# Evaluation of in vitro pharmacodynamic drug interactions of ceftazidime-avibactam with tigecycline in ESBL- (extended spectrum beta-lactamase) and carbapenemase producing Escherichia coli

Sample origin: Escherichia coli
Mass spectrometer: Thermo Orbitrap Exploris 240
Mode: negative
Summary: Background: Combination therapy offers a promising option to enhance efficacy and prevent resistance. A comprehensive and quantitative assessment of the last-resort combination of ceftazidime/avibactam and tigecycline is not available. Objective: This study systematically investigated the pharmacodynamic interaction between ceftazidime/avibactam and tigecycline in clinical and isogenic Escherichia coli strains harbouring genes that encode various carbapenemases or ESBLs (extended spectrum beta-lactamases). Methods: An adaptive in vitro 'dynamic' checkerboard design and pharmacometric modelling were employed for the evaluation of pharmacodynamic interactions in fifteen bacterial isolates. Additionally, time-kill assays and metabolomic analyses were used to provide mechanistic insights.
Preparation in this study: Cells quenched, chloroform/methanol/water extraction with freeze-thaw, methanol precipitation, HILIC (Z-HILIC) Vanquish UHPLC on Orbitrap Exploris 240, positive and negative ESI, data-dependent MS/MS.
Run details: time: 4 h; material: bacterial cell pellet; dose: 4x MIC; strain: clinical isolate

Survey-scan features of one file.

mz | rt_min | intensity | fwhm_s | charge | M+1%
118.0412 | 3.06 | 9.7e4 | 3 | - | -
130.0413 | 3.06 | 9.2e4 | 3 | - | -
186.0788 | 3.06 | 8.9e4 | 3 | - | -
163.0628 | 3.06 | 8.3e4 | 3 | - | -
167.8369 | 3.09 | 5.1e5 | 4 | - | -
136.8634 | 3.09 | 1.4e5 | 5 | - | -
132.8680 | 3.12 | 5.7e5 | 6 | - | -
179.0384 | 3.12 | 1.2e5 | 18 | - | -
700.9884 | 3.14 | 8.8e4 | 113 | - | -
61.0182 | 3.16 | 2.0e6 | 3 | - | -
209.9493 | 3.16 | 4.0e5 | 6 | 1 | 12
243.8996 | 3.16 | 3.6e5 | 6 | - | -
245.8950 | 3.16 | 1.4e5 | 6 | - | -
244.8974 | 3.17 | 1.7e5 | 6 | - | -
221.8749 | 3.17 | 1.6e5 | 7 | - | -
106.0412 | 3.18 | 2.3e6 | 3 | 1 | 4
146.9662 | 3.18 | 1.7e6 | 11 | - | -
194.8559 | 3.18 | 2.3e5 | 11 | - | -
107.0365 | 3.18 | 1.6e5 | 3 | - | -
196.8531 | 3.18 | 1.5e5 | 11 | - | -
145.0522 | 3.18 | 1.2e5 | 3 | - | -
161.9139 | 3.18 | 1.1e5 | 8 | - | -
132.0569 | 3.18 | 1.0e5 | 3 | - | -
162.9402 | 3.18 | 8.3e4 | 9 | - | -
223.8728 | 3.19 | 1.1e5 | 6 | - | -
171.0680 | 3.21 | 1.3e5 | 6 | - | -
136.8634 | 3.24 | 1.5e5 | 9 | - | -
167.8369 | 3.26 | 5.7e5 | 4 | - | -
73.0296 | 3.27 | 9.4e5 | 6 | - | -
109.0409 | 3.27 | 3.6e5 | 4 | - | -
171.0680 | 3.27 | 2.2e5 | 3 | - | -
107.0365 | 3.27 | 2.2e5 | 4 | - | -
145.0522 | 3.27 | 2.2e5 | 3 | - | -
124.0518 | 3.27 | 2.1e5 | 5 | - | -
132.0569 | 3.27 | 1.9e5 | 3 | - | -
107.0446 | 3.27 | 1.8e5 | 3 | - | -
159.0680 | 3.27 | 1.6e5 | 3 | - | -
157.0524 | 3.27 | 1.5e5 | 3 | - | -
186.0788 | 3.27 | 1.5e5 | 3 | - | -
163.0628 | 3.27 | 1.4e5 | 3 | - | -
130.0413 | 3.27 | 1.3e5 | 5 | - | -
198.0788 | 3.27 | 1.3e5 | 3 | - | -
120.0569 | 3.27 | 1.2e5 | 5 | - | -
118.0413 | 3.27 | 1.2e5 | 3 | - | -
172.0632 | 3.27 | 9.2e4 | 3 | - | -
82.0299 | 3.27 | 8.6e4 | 8 | - | -
121.0522 | 3.27 | 8.6e4 | 5 | - | -
131.0365 | 3.27 | 8.2e4 | 4 | - | -
213.0897 | 3.27 | 8.0e4 | 3 | - | -
129.0559 | 3.29 | 7.6e5 | 13 | 1 | 7
179.0384 | 3.30 | 1.1e5 | 5 | - | -
99.0089 | 3.31 | 5.9e5 | 7 | - | -
167.8369 | 3.32 | 6.0e5 | 4 | - | -
169.8339 | 3.32 | 5.4e5 | 44 | - | -
171.8320 | 3.32 | 2.2e5 | 44 | - | -
61.0183 | 3.33 | 2.0e6 | 4 | - | -
99.0089 | 3.36 | 7.4e5 | 7 | 1 | 4
132.8680 | 3.36 | 5.8e5 | 19 | - | -
167.8369 | 3.37 | 5.5e5 | 3 | - | -
131.0352 | 3.37 | 3.5e5 | 12 | 1 | 6
179.0383 | 3.38 | 1.2e5 | 3 | - | -
61.0182 | 3.40 | 2.1e6 | 3 | - | -
141.0171 | 3.40 | 1.0e6 | 12 | - | -
162.0424 | 3.41 | 1.1e5 | 11 | - | -
65.0146 | 3.44 | 9.4e5 | 6 | - | -
109.0409 | 3.44 | 4.1e5 | 4 | - | -
91.0303 | 3.44 | 3.5e5 | 3 | - | -
145.0522 | 3.44 | 2.6e5 | 3 | - | -
107.0365 | 3.44 | 2.6e5 | 4 | - | -
132.0569 | 3.44 | 2.3e5 | 3 | - | -
124.0518 | 3.44 | 2.1e5 | 4 | - | -
157.0522 | 3.44 | 1.9e5 | 3 | - | -
130.0413 | 3.44 | 1.9e5 | 3 | - | -
171.0679 | 3.44 | 1.7e5 | 3 | - | -
92.0255 | 3.44 | 1.7e5 | 4 | - | -
131.0365 | 3.44 | 1.5e5 | 3 | - | -
133.0522 | 3.44 | 1.3e5 | 4 | - | -
120.0569 | 3.44 | 1.3e5 | 4 | - | -
186.0788 | 3.44 | 1.2e5 | 3 | - | -
118.0412 | 3.44 | 1.2e5 | 3 | - | -
163.0628 | 3.44 | 1.2e5 | 5 | - | -
65.9986 | 3.44 | 1.2e5 | 4 | - | -
159.0679 | 3.44 | 1.1e5 | 3 | - | -
123.0566 | 3.44 | 1.1e5 | 3 | - | -
148.0518 | 3.44 | 9.4e4 | 4 | - | -
105.0460 | 3.44 | 9.1e4 | 3 | - | -
293.1510 | 3.44 | 8.8e4 | 14 | 1 | 16
275.1040 | 3.47 | 1.8e5 | 11 | - | -
136.8634 | 3.47 | 1.5e5 | 13 | - | -
330.2039 | 3.47 | 1.3e5 | 31 | 1 | 18
172.9581 | 3.49 | 1.6e5 | 28 | - | -
61.0182 | 3.51 | 2.1e6 | 6 | - | -
141.0171 | 3.51 | 1.0e6 | 6 | - | -
194.9740 | 3.52 | 8.9e4 | 4 | - | -
208.9348 | 3.53 | 1.3e5 | 24 | - | -
65.0146 | 3.54 | 6.0e5 | 6 | - | -
131.0365 | 3.54 | 1.0e5 | 7 | - | -
73.0296 | 3.56 | 1.1e6 | 19 | - | -
232.9249 | 3.56 | 1.3e5 | 25 | - | -
687.4786 | 3.59 | 1.1e5 | 136 | 2 | 77
109.0409 | 3.60 | 4.9e5 | 3 | - | -
107.0365 | 3.60 | 3.2e5 | 4 | - | -
145.0522 | 3.60 | 2.6e5 | 3 | - | -
132.0569 | 3.60 | 2.3e5 | 3 | - | -
130.0413 | 3.60 | 1.7e5 | 3 | - | -
120.0569 | 3.60 | 1.7e5 | 3 | - | -
152.0297 | 3.60 | 1.7e5 | 3 | - | -
163.0628 | 3.60 | 1.5e5 | 9 | - | -
159.0679 | 3.60 | 1.3e5 | 7 | - | -
123.0566 | 3.60 | 1.2e5 | 3 | - | -
148.0519 | 3.60 | 1.1e5 | 3 | - | -
147.0679 | 3.60 | 1.1e5 | 3 | - | -
121.0522 | 3.60 | 1.0e5 | 3 | - | -
105.0460 | 3.60 | 9.5e4 | 6 | - | -
122.0362 | 3.60 | 9.3e4 | 3 | - | -
136.0518 | 3.60 | 8.7e4 | 3 | - | -
138.0675 | 3.60 | 8.2e4 | 3 | - | -
106.0412 | 3.62 | 1.8e6 | 4 | 1 | 14
73.0296 | 3.63 | 1.1e6 | 6 | - | -
141.0172 | 3.64 | 1.0e6 | 28 | - | -
136.8634 | 3.64 | 1.1e5 | 3 | - | -
132.8681 | 3.65 | 5.1e5 | 27 | - | -
241.1196 | 3.66 | 1.5e6 | 7 | - | -
61.0182 | 3.69 | 2.2e6 | 6 | - | -
83.0252 | 3.69 | 1.1e6 | 17 | - | -
109.0409 | 3.69 | 4.4e5 | 4 | - | -
107.0365 | 3.69 | 3.3e5 | 3 | - | -
124.0518 | 3.69 | 2.8e5 | 4 | - | -
145.0522 | 3.69 | 2.5e5 | 2 | - | -
107.0446 | 3.69 | 2.3e5 | 3 | - | -
132.0569 | 3.69 | 1.8e5 | 4 | - | -
92.0255 | 3.69 | 1.6e5 | 4 | - | -
131.0365 | 3.69 | 1.4e5 | 3 | - | -
133.0522 | 3.69 | 1.3e5 | 4 | - | -
65.9986 | 3.69 | 1.3e5 | 4 | - | -
159.0679 | 3.69 | 1.2e5 | 4 | - | -
151.0221 | 3.69 | 9.0e4 | 4 | - | -
105.0460 | 3.69 | 8.7e4 | 3 | - | -
136.0519 | 3.69 | 8.3e4 | 3 | - | -
148.0519 | 3.69 | 8.2e4 | 4 | - | -
61.0181 | 3.71 | 2.1e6 | 4 | - | -
145.0522 | 3.71 | 2.2e5 | 2 | - | -
151.0220 | 3.71 | 1.0e5 | 6 | - | -
73.0296 | 3.72 | 1.1e6 | 4 | - | -
214.0221 | 3.72 | 5.8e5 | 21 | - | -
250.9517 | 3.72 | 2.6e5 | 19 | - | -
241.1197 | 3.73 | 2.1e6 | 4 | - | -
158.9393 | 3.74 | 1.0e5 | 154 | - | -
304.1153 | 3.75 | 4.1e5 | 15 | 1 | 14
179.0353 | 3.75 | 1.4e5 | 12 | - | -
153.0306 | 3.75 | 8.6e4 | 16 | - | -
151.0223 | 3.76 | 1.4e5 | 11 | - | -
393.1537 | 3.76 | 8.7e4 | 12 | 1 | 23
109.0409 | 3.77 | 4.5e5 | 2 | - | -
107.0365 | 3.77 | 3.5e5 | 2 | - | -
145.0522 | 3.77 | 2.9e5 | 2 | - | -
107.0446 | 3.77 | 2.4e5 | 2 | - | -
132.0569 | 3.77 | 2.0e5 | 2 | - | -
120.0569 | 3.77 | 1.7e5 | 3 | - | -
131.0365 | 3.77 | 1.4e5 | 2 | - | -
82.0300 | 3.77 | 1.0e5 | 4 | - | -
148.0519 | 3.77 | 9.9e4 | 2 | - | -
121.0521 | 3.77 | 9.3e4 | 2 | - | -
105.0460 | 3.77 | 8.9e4 | 3 | - | -
325.0420 | 3.78 | 5.0e5 | 14 | 1 | 12
171.0679 | 3.78 | 1.9e5 | 4 | - | -
186.0788 | 3.78 | 1.5e5 | 4 | - | -
157.0522 | 3.78 | 1.4e5 | 6 | - | -
159.0680 | 3.78 | 1.2e5 | 4 | - | -
163.0628 | 3.78 | 1.2e5 | 4 | - | -
213.0897 | 3.78 | 1.1e5 | 5 | - | -
198.0788 | 3.78 | 8.7e4 | 4 | - | -
225.0897 | 3.78 | 8.3e4 | 5 | - | -
172.0632 | 3.78 | 8.2e4 | 4 | - | -
73.0296 | 3.79 | 1.2e6 | 5 | - | -
108.0205 | 3.79 | 2.7e5 | 15 | - | -
151.0280 | 3.79 | 2.7e5 | 3 | - | -
151.0304 | 3.79 | 1.4e5 | 9 | - | -
61.0182 | 3.80 | 2.2e6 | 5 | - | -
152.0234 | 3.81 | 2.5e5 | 14 | - | -
61.0182 | 3.82 | 2.2e6 | 2 | - | -
248.9249 | 3.82 | 1.4e5 | 14 | - | -
341.0160 | 3.83 | 2.3e5 | 14 | 1 | 14
250.9227 | 3.83 | 8.2e4 | 13 | - | -
133.0522 | 3.84 | 1.7e5 | 5 | - | -
148.0520 | 3.84 | 1.1e5 | 5 | - | -
110.0362 | 3.84 | 1.0e5 | 5 | - | -
196.0115 | 3.85 | 1.1e5 | 17 | - | -
151.0287 | 3.86 | 2.5e5 | 3 | - | -
236.0040 | 3.86 | 2.0e5 | 19 | - | -
61.0182 | 3.87 | 2.2e6 | 10 | - | -
73.0296 | 3.87 | 1.2e6 | 9 | - | -
65.0146 | 3.88 | 7.7e5 | 18 | 1 | 3
91.0303 | 3.88 | 3.5e5 | 5 | - | -
107.0365 | 3.88 | 3.5e5 | 5 | - | -
145.0522 | 3.88 | 3.2e5 | 5 | - | -
107.0446 | 3.88 | 2.6e5 | 5 | - | -
132.0570 | 3.88 | 2.3e5 | 5 | - | -
130.0413 | 3.88 | 1.8e5 | 5 | - | -
131.0366 | 3.88 | 1.6e5 | 5 | - | -
